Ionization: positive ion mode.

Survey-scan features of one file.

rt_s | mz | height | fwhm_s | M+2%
348 | 266.638 | 1.3e4 | 4 | -
348 | 516.307 | 7.4e3 | 3 | -
348 | 578.275 | 3.9e3 | 3 | -
348 | 374.320 | 2.8e3 | 3 | -
349 | 242.282 | 9.2e3 | 2 | -
349 | 502.292 | 1.2e4 | 7 | -
349 | 242.285 | 8.6e3 | 3 | -
349 | 284.295 | 4.2e3 | 3 | -
349 | 257.979 | 3.8e3 | 8 | -
350 | 231.910 | 4.9e3 | 3 | -
350 | 482.323 | 2.4e3 | 3 | -
350 | 82.014 | 3.6e3 | 78 | -
351 | 277.236 | 9.3e3 | 3 | -
351 | 498.356 | 4.1e3 | 3 | -
351 | 659.245 | 2.5e3 | 3 | -
351 | 570.284 | 3.1e3 | 3 | -
351 | 315.193 | 2.8e3 | 3 | -
351 | 258.278 | 6.7e3 | 4 | -
351 | 217.104 | 3.1e3 | 4 | -
351 | 247.894 | 2.6e3 | 3 | -
352 | 304.300 | 1.4e4 | 3 | -
352 | 432.418 | 4.2e3 | 3 | -
352 | 511.158 | 1.7e4 | 3 | -
352 | 527.131 | 1.1e4 | 3 | 9
352 | 325.197 | 2.9e3 | 3 | -
353 | 452.278 | 5.8e3 | 4 | -
353 | 125.086 | 2.6e3 | 17 | -
353 | 526.293 | 1.9e4 | 3 | -
353 | 478.292 | 1.1e4 | 3 | -
353 | 256.299 | 5.6e3 | 4 | -
353 | 385.274 | 4.7e3 | 3 | -
354 | 266.641 | 6.5e3 | 3 | -
354 | 355.208 | 3.0e3 | 3 | -
354 | 284.295 | 1.0e4 | 3 | -
354 | 247.894 | 2.7e3 | 3 | -
354 | 270.625 | 2.5e3 | 2 | -
354 | 542.322 | 5.8e3 | 3 | -
354 | 568.338 | 5.2e3 | 3 | -
354 | 217.101 | 3.1e3 | 3 | -
354 | 540.239 | 2.9e3 | 3 | -
354 | 497.197 | 2.6e3 | 3 | -
355 | 279.647 | 1.1e4 | 3 | -
355 | 544.338 | 1.7e4 | 3 | 5
355 | 291.646 | 4.5e3 | 3 | -
356 | 239.966 | 9.3e3 | 5 | -
356 | 291.196 | 5.4e3 | 3 | -
356 | 219.897 | 3.7e3 | 22 | -
356 | 216.950 | 3.0e3 | 115 | -
356 | 440.275 | 2.6e3 | 3 | -
357 | 296.295 | 4.3e3 | 3 | -
357 | 605.550 | 4.1e3 | 74 | -
357 | 579.291 | 3.5e3 | 3 | -
357 | 260.638 | 4.9e3 | 3 | -
357 | 635.252 | 3.0e3 | 3 | -
357 | 237.002 | 2.5e3 | 6 | -
358 | 442.352 | 9.5e3 | 3 | -
358 | 608.232 | 5.1e3 | 3 | -
358 | 323.591 | 3.8e3 | 3 | -
358 | 548.273 | 2.0e4 | 3 | -
358 | 521.195 | 1.5e4 | 3 | -
358 | 564.239 | 1.5e4 | 3 | -
358 | 643.281 | 1.0e4 | 3 | -
358 | 385.273 | 6.5e3 | 3 | -
358 | 526.528 | 5.1e3 | 2 | -
358 | 592.263 | 4.3e3 | 3 | 22
358 | 274.632 | 2.7e3 | 3 | -
358 | 659.248 | 1.4e4 | 3 | -
358 | 522.283 | 7.1e3 | 3 | -
358 | 330.129 | 7.0e3 | 3 | -
358 | 301.597 | 5.1e3 | 3 | -
358 | 621.303 | 3.8e3 | 3 | -
358 | 283.124 | 3.8e3 | 3 | -
358 | 349.101 | 2.8e3 | 3 | -
359 | 125.086 | 2.8e3 | 9 | -
359 | 546.282 | 2.0e4 | 3 | -
359 | 303.646 | 1.1e4 | 3 | -
359 | 590.321 | 1.0e4 | 3 | -
359 | 302.213 | 4.2e3 | 3 | -
359 | 301.075 | 3.8e3 | 49 | -
359 | 292.617 | 2.5e3 | 3 | -
360 | 337.273 | 7.3e3 | 4 | -
360 | 271.124 | 4.3e3 | 3 | -
360 | 584.230 | 3.7e3 | 4 | -
360 | 258.130 | 2.4e3 | 7 | -
360 | 540.239 | 1.7e4 | 3 | -
360 | 497.197 | 1.7e4 | 3 | -
360 | 473.197 | 1.2e4 | 3 | -
360 | 500.272 | 1.2e4 | 3 | -
360 | 516.241 | 1.1e4 | 2 | -
360 | 361.272 | 1.0e4 | 4 | -
360 | 258.623 | 1.0e4 | 3 | -
360 | 484.282 | 8.0e3 | 3 | -
360 | 502.522 | 6.5e3 | 2 | -
360 | 460.280 | 5.9e3 | 3 | -
360 | 262.633 | 3.3e3 | 3 | -
360 | 481.226 | 3.0e3 | 2 | -
360 | 289.599 | 3.7e3 | 3 | -
360 | 455.185 | 3.6e3 | 4 | -
360 | 312.598 | 2.4e3 | 3 | -
361 | 231.908 | 7.3e3 | 29 | -
